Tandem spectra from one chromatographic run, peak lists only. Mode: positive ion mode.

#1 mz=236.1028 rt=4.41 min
{(236.100 1.00) (227.059 0.34) (209.048 0.23) (125.097 0.17) (97.105 0.14) (215.109 0.10) (213.111 0.10) (227.177 0.10) (184.058 0.09) (223.106 0.09)}

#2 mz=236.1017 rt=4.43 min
{(236.101 1.00) (209.050 0.26) (227.057 0.17) (97.103 0.15) (125.100 0.12) (191.071 0.09) (151.054 0.08) (194.112 0.08) (153.025 0.08) (178.126 0.08)}

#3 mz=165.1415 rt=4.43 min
{(138.127 1.00) (111.118 0.72) (125.987 0.57) (96.085 0.53) (93.068 0.46) (152.076 0.36) (141.074 0.36) (97.996 0.35) (95.084 0.33) (142.066 0.31)}

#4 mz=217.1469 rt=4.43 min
{(217.146 1.00) (199.138 0.45) (190.115 0.39) (198.089 0.33) (208.080 0.33) (205.096 0.33) (165.076 0.32) (129.088 0.31) (136.089 0.31) (183.080 0.31)}

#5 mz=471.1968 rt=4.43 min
{(471.190 1.00) (245.070 0.63) (469.248 0.40) (227.058 0.34) (263.080 0.28) (409.249 0.28) (302.098 0.27) (209.047 0.27) (141.090 0.24) (283.083 0.24)}

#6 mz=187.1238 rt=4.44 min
{(187.121 1.00) (177.113 0.13) (150.075 0.11) (145.961 0.10) (120.045 0.10) (127.043 0.10) (181.972 0.10) (163.964 0.09) (171.098 0.09) (163.056 0.09)}

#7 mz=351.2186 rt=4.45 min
{(351.217 1.00) (349.202 0.10) (202.129 0.07) (333.233 0.07) (212.104 0.06) (125.103 0.06) (197.191 0.06) (165.092 0.06) (107.089 0.06) (187.125 0.06)}

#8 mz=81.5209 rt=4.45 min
{(79.519 1.00) (79.017 0.81) (79.116 0.14) (79.194 0.09) (79.741 0.04)}

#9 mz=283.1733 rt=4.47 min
{(107.050 1.00) (283.171 0.56) (189.129 0.33) (147.082 0.12) (108.054 0.11) (133.065 0.09) (265.165 0.07) (267.157 0.05) (253.149 0.05) (267.094 0.04)}

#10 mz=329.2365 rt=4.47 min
{(157.122 1.00) (155.106 0.92) (293.213 0.90) (211.136 0.85) (311.222 0.70) (295.229 0.68) (294.211 0.42) (313.239 0.33) (195.137 0.32) (91.055 0.29)}

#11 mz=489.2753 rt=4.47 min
{(227.130 1.00) (487.281 0.77) (245.139 0.75) (472.266 0.69) (471.264 0.65) (105.070 0.63) (453.242 0.62) (150.102 0.59) (95.084 0.58) (301.171 0.48)}

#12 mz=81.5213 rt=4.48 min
{(79.017 1.00)}

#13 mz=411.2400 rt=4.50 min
{(411.236 1.00) (409.220 0.94) (409.246 0.41) (375.213 0.31) (155.077 0.24) (393.272 0.22) (182.085 0.22) (311.149 0.22) (111.078 0.21) (375.238 0.21)}

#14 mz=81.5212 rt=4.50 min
{(79.019 1.00)}

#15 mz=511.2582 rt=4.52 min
{(511.253 1.00) (509.316 0.11) (143.109 0.07) (268.178 0.06) (493.224 0.06) (509.228 0.06) (149.096 0.06) (104.114 0.06) (264.217 0.06) (329.185 0.06)}

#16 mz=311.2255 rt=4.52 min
{(293.210 1.00) (294.214 0.69) (155.110 0.60) (259.099 0.56) (146.055 0.50) (219.108 0.49) (264.142 0.48) (211.128 0.46) (177.113 0.45) (85.102 0.45)}

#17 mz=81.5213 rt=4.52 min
{(79.018 1.00) (79.490 0.37) (79.077 0.29) (79.666 0.24)}

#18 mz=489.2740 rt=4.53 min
{(227.129 1.00) (453.253 0.63) (245.136 0.62) (471.266 0.56) (283.156 0.47) (487.238 0.46) (487.301 0.41) (301.171 0.39) (470.339 0.37) (209.117 0.32)}

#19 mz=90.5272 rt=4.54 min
{(88.024 1.00) (90.527 0.67) (80.015 0.38) (79.017 0.32) (79.519 0.28) (83.407 0.20) (87.763 0.07)}

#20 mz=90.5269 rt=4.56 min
{(90.529 1.00) (79.019 0.65) (88.023 0.64) (87.510 0.38) (79.519 0.35) (78.519 0.10) (88.522 0.09)}

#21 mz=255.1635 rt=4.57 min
{(195.139 1.00) (139.072 0.84) (123.119 0.67) (177.121 0.57) (196.141 0.56) (255.166 0.54) (237.199 0.48) (231.111 0.46) (79.024 0.43) (211.117 0.42)}

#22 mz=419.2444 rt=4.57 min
{(419.243 1.00) (417.270 0.33) (399.240 0.27) (212.069 0.21) (417.221 0.20) (191.072 0.16) (299.196 0.15) (229.118 0.14) (255.252 0.14) (153.015 0.14)}

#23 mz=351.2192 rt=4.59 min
{(351.217 1.00) (349.193 0.66) (173.128 0.25) (337.190 0.23) (177.002 0.22) (330.155 0.22) (241.079 0.21) (247.102 0.21) (322.126 0.21) (300.116 0.21)}

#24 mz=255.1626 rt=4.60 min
{(255.164 1.00) (195.142 0.62) (215.041 0.49) (184.088 0.43) (205.113 0.42) (171.128 0.40) (97.102 0.39) (199.090 0.39) (167.114 0.38) (227.116 0.38)}

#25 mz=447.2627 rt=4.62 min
{(445.272 1.00) (259.156 0.78) (447.266 0.74) (245.139 0.62) (241.144 0.48) (139.113 0.47) (240.232 0.37) (340.135 0.35) (291.195 0.34) (391.206 0.34)}

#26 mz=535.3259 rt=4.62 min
{(535.321 1.00) (533.302 0.38) (477.291 0.23) (419.236 0.22) (433.275 0.17) (167.073 0.16) (313.199 0.15) (375.199 0.14) (519.293 0.14) (435.279 0.13)}

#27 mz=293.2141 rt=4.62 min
{(211.074 1.00) (84.054 0.99) (165.088 0.91) (205.085 0.90) (118.079 0.88) (145.102 0.88) (184.099 0.87) (111.090 0.86) (280.153 0.81) (215.106 0.80)}

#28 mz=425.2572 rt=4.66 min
{(423.235 1.00) (239.135 0.40) (423.266 0.39) (343.203 0.36) (225.118 0.32) (195.139 0.31) (165.088 0.31) (240.237 0.31) (387.207 0.30) (105.074 0.30)}

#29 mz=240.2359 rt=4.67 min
{(240.234 1.00) (160.074 0.35) (183.142 0.34) (136.047 0.32) (146.038 0.31) (92.956 0.30) (85.105 0.26) (163.061 0.26) (227.066 0.24) (159.063 0.24)}

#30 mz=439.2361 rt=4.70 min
{(439.231 1.00) (437.253 0.26) (437.209 0.25) (195.100 0.13) (437.295 0.13) (179.102 0.10) (400.858 0.10) (143.115 0.09) (171.108 0.09) (418.696 0.09)}

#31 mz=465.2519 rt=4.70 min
{(465.252 1.00) (463.265 0.76) (365.182 0.39) (265.143 0.22) (181.106 0.22) (446.258 0.21) (415.023 0.21) (449.251 0.21) (274.113 0.21) (429.132 0.20)}

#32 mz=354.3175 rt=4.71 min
{(340.186 1.00) (269.036 0.84) (320.262 0.71) (303.237 0.66) (336.689 0.62) (171.045 0.59) (211.183 0.55) (183.101 0.52) (346.181 0.52) (311.315 0.51)}

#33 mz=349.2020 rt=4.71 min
{(347.180 1.00) (333.203 0.73) (123.081 0.57) (263.108 0.57) (207.082 0.47) (83.052 0.45) (99.045 0.45) (191.030 0.45) (258.115 0.45) (340.656 0.44)}

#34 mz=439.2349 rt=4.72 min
{(439.232 1.00) (437.248 0.39) (195.099 0.11) (437.205 0.11) (192.060 0.10) (235.173 0.10) (85.071 0.09) (109.104 0.09) (322.162 0.08) (157.101 0.08)}

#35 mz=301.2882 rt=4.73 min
{(240.232 1.00) (301.285 0.37) (241.230 0.27) (109.100 0.24) (243.123 0.23) (132.028 0.23) (264.708 0.22) (232.111 0.22) (258.103 0.21) (235.128 0.21)}

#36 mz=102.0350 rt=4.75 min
{(88.022 1.00) (79.017 0.69) (97.030 0.20) (91.030 0.19) (100.032 0.19) (93.985 0.17) (84.963 0.15) (96.040 0.14) (96.884 0.09) (80.036 0.06)}

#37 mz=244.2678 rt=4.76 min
{(202.061 1.00) (225.118 0.96) (145.978 0.94) (187.057 0.91) (234.067 0.87) (172.977 0.84) (203.027 0.84) (205.176 0.84) (224.100 0.74) (124.994 0.71)}

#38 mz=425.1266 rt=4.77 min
{(395.076 1.00) (423.235 0.33) (410.091 0.32) (396.078 0.21) (423.194 0.14) (312.157 0.13) (205.127 0.12) (397.073 0.12) (211.033 0.11) (263.057 0.11)}

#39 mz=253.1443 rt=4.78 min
{(253.140 1.00) (155.050 0.12) (95.082 0.11) (189.101 0.11) (111.080 0.10) (221.099 0.10) (227.057 0.10) (219.144 0.09) (133.140 0.09) (235.128 0.09)}

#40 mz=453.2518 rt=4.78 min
{(453.249 1.00) (451.267 0.48) (265.141 0.27) (227.132 0.24) (451.218 0.23) (421.180 0.21) (211.042 0.20) (340.135 0.20) (387.188 0.20) (95.036 0.19)}

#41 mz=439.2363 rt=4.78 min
{(439.233 1.00) (437.253 0.34) (423.234 0.16) (225.106 0.14) (419.305 0.11) (391.250 0.11) (203.078 0.11) (275.129 0.10) (211.135 0.10) (354.214 0.10)}

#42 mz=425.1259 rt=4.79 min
{(425.121 1.00) (395.071 0.49) (423.240 0.18) (179.086 0.09) (97.105 0.08) (189.131 0.08) (259.073 0.08) (234.116 0.07) (211.085 0.07) (411.118 0.07)}

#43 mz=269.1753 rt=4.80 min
{(223.133 1.00) (252.207 0.43) (125.101 0.35) (236.124 0.35) (249.108 0.31) (99.081 0.30) (165.068 0.29) (102.884 0.29) (157.126 0.27) (257.103 0.27)}

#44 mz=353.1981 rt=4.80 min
{(353.194 1.00) (351.186 0.10) (351.200 0.09) (107.086 0.08) (228.098 0.08) (184.112 0.08) (138.127 0.08) (313.699 0.08) (320.663 0.08) (81.072 0.08)}

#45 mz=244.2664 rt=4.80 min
{(244.265 1.00) (148.085 0.13) (198.103 0.10) (209.158 0.10) (233.133 0.10) (213.085 0.10) (184.088 0.09) (156.040 0.09) (95.102 0.09) (234.122 0.09)}

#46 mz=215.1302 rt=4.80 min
{(105.057 1.00) (106.057 0.17) (133.055 0.15) (130.073 0.15) (123.066 0.13) (208.111 0.12) (205.096 0.12) (209.011 0.12) (198.128 0.11) (202.120 0.11)}

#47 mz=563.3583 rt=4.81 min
{(563.353 1.00) (561.334 0.58) (371.153 0.21) (199.096 0.17) (387.205 0.16) (421.253 0.15) (447.265 0.13) (138.099 0.11) (543.275 0.10) (231.168 0.10)}

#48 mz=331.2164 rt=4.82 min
{(171.102 1.00) (189.114 0.98) (313.202 0.53) (97.102 0.49) (125.098 0.41) (314.202 0.35) (161.113 0.26) (190.120 0.24) (143.108 0.24) (98.102 0.21)}

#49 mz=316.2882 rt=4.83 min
{(279.198 1.00) (280.264 0.98) (281.273 0.78) (248.235 0.72) (250.256 0.60) (274.192 0.53) (203.055 0.50) (95.087 0.50) (225.123 0.49) (278.252 0.48)}

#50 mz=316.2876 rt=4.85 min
{(280.266 1.00) (299.190 0.42) (250.251 0.39) (309.186 0.36) (279.199 0.34) (316.284 0.28) (242.100 0.26) (135.124 0.25) (155.112 0.24) (174.995 0.24)}

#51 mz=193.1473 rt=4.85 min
{(138.128 1.00) (83.072 0.90) (120.055 0.53) (84.079 0.52) (181.063 0.51) (184.110 0.51) (183.096 0.49) (180.071 0.47) (160.084 0.45) (139.131 0.43)}

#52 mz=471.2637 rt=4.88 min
{(227.129 1.00) (173.100 0.86) (109.100 0.64) (125.095 0.57) (453.248 0.50) (163.054 0.49) (338.064 0.48) (469.250 0.43) (115.039 0.42) (163.110 0.42)}

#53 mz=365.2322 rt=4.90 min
{(365.229 1.00) (291.194 0.23) (363.255 0.22) (327.161 0.20) (248.183 0.19) (184.120 0.18) (320.147 0.18) (281.139 0.17) (185.107 0.17) (348.187 0.16)}

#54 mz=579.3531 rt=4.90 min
{(579.347 1.00) (577.340 0.90) (363.207 0.40) (576.327 0.33) (177.057 0.26) (319.183 0.24) (351.215 0.23) (459.176 0.23) (577.533 0.22) (576.372 0.21)}

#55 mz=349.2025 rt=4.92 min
{(347.180 1.00) (216.102 0.81) (319.154 0.73) (163.153 0.72) (133.098 0.68) (234.101 0.68) (307.084 0.67) (309.098 0.66) (322.144 0.66) (257.167 0.64)}

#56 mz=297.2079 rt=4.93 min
{(297.205 1.00) (279.233 0.28) (276.141 0.14) (279.199 0.12) (281.243 0.12) (280.232 0.11) (257.250 0.09) (279.145 0.09) (256.057 0.08) (255.122 0.08)}

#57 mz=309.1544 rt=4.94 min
{(209.117 1.00) (293.202 0.87) (157.075 0.81) (299.177 0.80) (299.131 0.79) (251.167 0.77) (178.095 0.72) (275.201 0.72) (270.095 0.70) (142.940 0.69)}

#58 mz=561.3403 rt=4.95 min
{(561.340 1.00) (559.324 0.64) (279.119 0.21) (540.367 0.19) (541.313 0.18) (356.225 0.16) (421.250 0.16) (543.334 0.15) (357.281 0.15) (403.215 0.15)}

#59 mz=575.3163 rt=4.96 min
{(557.295 1.00) (369.193 0.86) (227.130 0.85) (387.201 0.63) (558.299 0.62) (573.336 0.47) (225.141 0.46) (245.143 0.46) (213.114 0.45) (171.103 0.44)}

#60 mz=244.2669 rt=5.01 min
{(244.263 1.00) (226.259 0.10) (153.113 0.07) (142.094 0.07) (111.115 0.06) (231.123 0.06) (133.105 0.06) (197.179 0.05) (146.103 0.05) (149.055 0.05)}

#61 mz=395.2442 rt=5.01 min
{(395.239 1.00) (393.245 0.13) (175.156 0.11) (251.145 0.11) (260.108 0.11) (269.140 0.11) (285.134 0.11) (179.070 0.11) (195.106 0.11) (207.073 0.11)}

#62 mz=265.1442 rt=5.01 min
{(265.145 1.00) (249.114 0.25) (246.102 0.23) (263.156 0.23) (167.117 0.22) (105.070 0.21) (145.049 0.21) (149.004 0.21) (161.125 0.17) (200.967 0.16)}

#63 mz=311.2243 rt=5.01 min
{(309.201 1.00) (226.089 0.95) (176.071 0.94) (219.111 0.89) (119.084 0.87) (274.135 0.86) (293.213 0.83) (121.104 0.80) (157.086 0.79) (97.102 0.78)}

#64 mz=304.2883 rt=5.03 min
{(304.286 1.00) (256.264 0.18) (257.267 0.14) (122.079 0.06) (281.156 0.06) (286.157 0.06) (282.068 0.06) (191.099 0.05) (137.058 0.05) (230.246 0.05)}

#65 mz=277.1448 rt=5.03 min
{(277.141 1.00) (249.108 0.09) (235.129 0.09) (133.071 0.07) (256.114 0.06) (149.135 0.06) (226.805 0.06) (255.093 0.06) (235.064 0.06) (191.151 0.06)}

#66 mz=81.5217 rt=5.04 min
{(79.021 1.00)}

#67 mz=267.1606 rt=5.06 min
{(267.157 1.00) (95.083 0.24) (233.060 0.24) (218.037 0.24) (257.144 0.23) (237.088 0.23) (93.069 0.22) (134.032 0.22) (198.237 0.21) (180.068 0.21)}

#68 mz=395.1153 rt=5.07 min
{(395.110 1.00) (365.066 0.39) (380.089 0.16) (393.219 0.11) (366.071 0.07) (123.044 0.07) (147.091 0.07) (375.226 0.07) (253.174 0.06) (192.154 0.06)}

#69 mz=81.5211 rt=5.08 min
{(79.018 1.00)}

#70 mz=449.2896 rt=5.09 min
{(449.286 1.00) (447.263 0.52) (213.109 0.44) (429.244 0.44) (199.146 0.31) (231.124 0.29) (157.090 0.22) (403.250 0.18) (401.219 0.18) (288.143 0.18)}

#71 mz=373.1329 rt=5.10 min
{(373.131 1.00) (343.082 0.37) (358.106 0.14) (344.084 0.12) (325.072 0.08) (300.063 0.08) (328.060 0.07) (297.074 0.06) (343.140 0.04) (211.027 0.03)}

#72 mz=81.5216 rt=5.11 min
{(79.017 1.00) (80.015 0.38)}

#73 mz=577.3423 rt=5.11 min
{(575.337 1.00) (577.342 0.99) (575.328 0.77) (503.289 0.51) (419.255 0.48) (419.269 0.46) (163.077 0.41) (574.310 0.40) (285.158 0.36) (251.132 0.35)}

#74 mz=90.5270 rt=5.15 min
{(88.023 1.00) (87.006 0.41) (79.018 0.36)}

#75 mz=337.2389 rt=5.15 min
{(337.237 1.00) (335.219 0.15) (318.185 0.11) (109.104 0.09) (288.154 0.09) (213.044 0.08) (227.060 0.08) (295.126 0.08) (123.081 0.08) (290.143 0.08)}

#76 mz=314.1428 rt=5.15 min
{(279.230 1.00) (231.057 0.35) (82.075 0.29) (121.103 0.29) (174.038 0.29) (127.151 0.27) (184.026 0.27) (293.107 0.27) (152.039 0.26) (97.101 0.25)}

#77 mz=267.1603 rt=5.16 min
{(267.161 1.00) (209.125 0.26) (234.116 0.25) (141.126 0.25) (227.066 0.25) (184.099 0.23) (197.079 0.23) (248.115 0.23) (247.121 0.22) (105.074 0.20)}

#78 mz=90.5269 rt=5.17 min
{(79.019 1.00) (88.023 0.75) (87.001 0.56) (79.269 0.25) (79.687 0.09)}

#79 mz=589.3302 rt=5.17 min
{(227.129 1.00) (401.218 0.80) (383.210 0.78) (171.103 0.54) (587.334 0.51) (416.235 0.47) (261.110 0.43) (572.315 0.42) (572.330 0.41) (172.110 0.40)}

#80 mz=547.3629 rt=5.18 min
{(547.359 1.00) (545.346 0.40) (371.246 0.16) (453.292 0.13) (185.133 0.12) (227.127 0.11) (363.279 0.11) (342.244 0.11) (545.266 0.11) (235.097 0.10)}

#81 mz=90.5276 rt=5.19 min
{(88.023 1.00) (90.526 0.55) (79.016 0.53) (88.522 0.34) (81.524 0.31) (79.607 0.16) (83.755 0.15) (88.784 0.09) (79.435 0.08)}

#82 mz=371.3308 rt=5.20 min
{(268.265 1.00) (371.329 0.25) (269.269 0.23) (270.272 0.03)}

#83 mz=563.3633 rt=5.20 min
{(561.337 1.00) (245.068 0.21) (147.117 0.20) (335.194 0.20) (475.272 0.19) (547.362 0.17) (405.226 0.17) (543.343 0.16) (165.092 0.15) (347.188 0.15)}

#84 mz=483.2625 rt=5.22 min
{(483.257 1.00) (481.237 0.13) (239.129 0.09) (211.094 0.09) (195.108 0.08) (481.307 0.08) (295.149 0.07) (189.109 0.06) (169.124 0.05) (267.127 0.05)}

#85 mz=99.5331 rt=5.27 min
{(90.527 1.00) (82.016 0.81) (93.810 0.07)}

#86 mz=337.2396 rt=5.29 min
{(337.237 1.00) (335.223 0.41) (335.186 0.28) (226.110 0.23) (119.087 0.22) (129.020 0.21) (174.072 0.21) (313.117 0.21) (209.763 0.20) (163.074 0.20)}

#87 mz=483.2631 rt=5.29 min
{(483.260 1.00) (481.307 0.12) (267.120 0.12) (204.202 0.09) (481.268 0.08) (143.112 0.08) (197.101 0.08) (245.151 0.08) (104.109 0.07) (155.108 0.07)}

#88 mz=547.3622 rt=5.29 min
{(547.357 1.00) (545.346 0.35) (545.241 0.16) (343.173 0.10) (431.269 0.09) (364.224 0.08) (384.703 0.08) (123.121 0.08) (289.215 0.08) (307.158 0.08)}

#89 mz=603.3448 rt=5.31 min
{(415.234 1.00) (227.128 0.66) (397.222 0.52) (585.327 0.38) (567.316 0.31) (171.103 0.29) (416.235 0.29) (228.131 0.19) (398.227 0.19) (586.325 0.15)}

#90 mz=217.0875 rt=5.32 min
{(186.113 1.00) (197.104 0.70) (203.114 0.70) (112.032 0.67) (139.017 0.61) (194.101 0.61) (143.092 0.59) (136.916 0.55) (195.117 0.54) (196.021 0.53)}

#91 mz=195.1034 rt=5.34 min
{(167.069 1.00) (195.102 0.80) (173.092 0.38) (124.086 0.37) (154.008 0.37) (133.089 0.36) (117.074 0.35) (170.787 0.35) (81.071 0.35) (93.065 0.35)}

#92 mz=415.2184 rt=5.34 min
{(119.084 1.00) (377.132 0.52) (321.148 0.46) (167.068 0.44) (175.064 0.35) (97.105 0.33) (216.125 0.31) (227.049 0.28) (301.158 0.28) (165.029 0.27)}

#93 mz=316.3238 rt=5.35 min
{(316.322 1.00) (297.247 0.11) (279.231 0.08) (188.155 0.07) (106.089 0.06) (235.128 0.06) (235.214 0.06) (194.054 0.05) (228.102 0.05) (157.121 0.05)}

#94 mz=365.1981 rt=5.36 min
{(365.194 1.00) (363.157 0.36) (349.222 0.29) (337.684 0.22) (312.161 0.21) (211.108 0.20) (227.057 0.20) (334.167 0.20) (305.175 0.20) (363.201 0.20)}

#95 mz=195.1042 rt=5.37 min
{(167.071 1.00) (195.102 0.72) (95.047 0.49) (144.001 0.26) (111.116 0.23) (136.070 0.17) (136.044 0.17) (154.961 0.14) (135.050 0.14) (167.130 0.12)}

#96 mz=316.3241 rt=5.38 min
{(316.322 1.00) (106.088 0.12) (297.202 0.03) (223.134 0.03) (297.131 0.03) (263.280 0.03) (165.073 0.03) (233.097 0.03) (217.122 0.02) (286.174 0.02)}

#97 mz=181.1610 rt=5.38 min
{(181.160 1.00) (123.120 0.21) (124.086 0.10) (136.123 0.10) (112.081 0.09) (123.079 0.09) (111.082 0.09) (137.130 0.09) (153.128 0.08) (163.152 0.07)}

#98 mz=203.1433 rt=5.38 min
{(203.142 1.00) (187.060 0.22) (201.106 0.21) (150.065 0.19) (180.076 0.18) (182.098 0.17) (162.009 0.15) (101.944 0.11)}

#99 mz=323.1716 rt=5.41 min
{(321.204 1.00) (211.071 0.87) (201.086 0.85) (259.171 0.84) (293.179 0.81) (151.075 0.79) (210.097 0.75) (223.104 0.75) (229.083 0.72) (199.065 0.70)}

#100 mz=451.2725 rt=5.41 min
{(451.268 1.00) (449.286 0.33) (449.253 0.32) (211.090 0.17) (263.164 0.17) (207.071 0.13) (321.256 0.13) (445.236 0.13) (173.021 0.12) (261.204 0.12)}

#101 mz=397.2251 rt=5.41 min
{(397.224 1.00) (395.242 0.93) (339.651 0.59) (204.134 0.50) (316.171 0.50) (130.099 0.48) (159.088 0.47) (201.982 0.47) (327.143 0.46) (300.175 0.45)}

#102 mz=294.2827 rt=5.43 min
{(291.175 1.00) (124.082 0.88) (217.095 0.88) (237.122 0.79) (236.100 0.74) (83.088 0.73) (109.100 0.73) (248.123 0.73) (277.265 0.73) (165.132 0.72)}

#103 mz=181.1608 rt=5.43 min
{(181.160 1.00) (109.101 0.20) (123.117 0.19) (163.046 0.17) (178.985 0.16) (121.098 0.15) (93.069 0.15) (171.076 0.14) (139.993 0.11) (163.146 0.10)}

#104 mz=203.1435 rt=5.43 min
{(203.143 1.00) (201.103 0.39) (130.067 0.33) (192.085 0.30) (182.956 0.29) (180.076 0.25) (186.209 0.24) (163.967 0.20) (175.863 0.03)}

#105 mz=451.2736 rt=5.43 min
{(451.267 1.00) (263.163 0.52) (449.288 0.51) (449.257 0.41) (435.273 0.30) (264.163 0.27) (267.153 0.22) (251.123 0.20) (93.073 0.19) (217.129 0.19)}

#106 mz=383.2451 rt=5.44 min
{(193.124 1.00) (381.230 0.57) (381.263 0.53) (365.230 0.42) (195.101 0.40) (291.194 0.38) (327.132 0.38) (279.128 0.37) (155.105 0.34) (195.131 0.33)}

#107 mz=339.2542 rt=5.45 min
{(339.252 1.00) (337.201 0.30) (177.084 0.27) (209.161 0.26) (255.148 0.22) (337.166 0.21) (279.188 0.20) (297.169 0.20) (319.706 0.20) (107.083 0.19)}

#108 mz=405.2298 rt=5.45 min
{(405.225 1.00) (403.237 0.19) (249.145 0.15) (213.108 0.14) (356.811 0.13) (211.101 0.11) (109.117 0.11) (366.147 0.10) (217.139 0.10) (227.129 0.10)}

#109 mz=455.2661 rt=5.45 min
{(455.266 1.00) (453.249 0.15) (453.289 0.10) (447.216 0.07) (209.121 0.06) (270.154 0.06) (95.083 0.06) (377.222 0.06) (158.965 0.06) (177.116 0.06)}

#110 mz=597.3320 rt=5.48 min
{(595.307 1.00) (597.327 0.88) (407.201 0.27) (338.283 0.27) (551.319 0.26) (594.327 0.21) (428.198 0.21) (173.139 0.20) (595.224 0.20) (163.120 0.19)}

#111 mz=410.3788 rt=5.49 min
{(410.376 1.00) (348.326 0.13) (338.342 0.12) (376.323 0.10) (393.351 0.06) (367.366 0.06) (408.245 0.05) (238.221 0.04) (266.240 0.04) (331.301 0.04)}

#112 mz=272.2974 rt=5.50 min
{(272.295 1.00) (90.053 0.37) (187.106 0.35) (105.072 0.33) (257.097 0.33) (264.146 0.33) (248.095 0.32) (177.089 0.31) (215.100 0.31) (240.123 0.31)}

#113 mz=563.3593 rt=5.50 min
{(563.357 1.00) (561.344 0.90) (251.127 0.32) (347.222 0.20) (112.081 0.19) (505.325 0.17) (560.310 0.17) (516.249 0.17) (177.132 0.16) (457.293 0.16)}

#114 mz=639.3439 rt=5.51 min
{(639.339 1.00) (337.103 0.50) (637.341 0.24) (451.224 0.24) (637.402 0.21) (636.430 0.14) (243.142 0.12) (636.375 0.12) (298.100 0.12) (323.190 0.12)}

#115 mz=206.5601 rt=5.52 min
{(105.033 1.00) (195.049 0.96) (160.992 0.66) (179.001 0.62) (197.013 0.35) (195.111 0.25) (186.050 0.22) (106.038 0.21) (144.010 0.21) (178.107 0.21)}

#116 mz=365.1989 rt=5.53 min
{(365.194 1.00) (299.172 0.38) (237.110 0.36) (195.100 0.31) (348.261 0.29) (305.139 0.28) (354.221 0.28) (331.223 0.27) (270.124 0.27) (109.067 0.26)}

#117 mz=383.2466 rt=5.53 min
{(383.246 1.00) (381.127 0.83) (381.228 0.62) (365.229 0.44) (381.256 0.40) (309.206 0.32) (381.684 0.32) (250.136 0.30) (193.073 0.30) (215.105 0.29)}

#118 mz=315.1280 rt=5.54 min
{(149.061 1.00) (150.064 0.13) (105.034 0.09)}

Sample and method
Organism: Homo sapiens
Instrument: maXis
Sample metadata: extract: ethanol-water (1:1); method: maXis Impact, ESI positive; time: 4 months after first collection (Time2); material: phone surface swab
Study: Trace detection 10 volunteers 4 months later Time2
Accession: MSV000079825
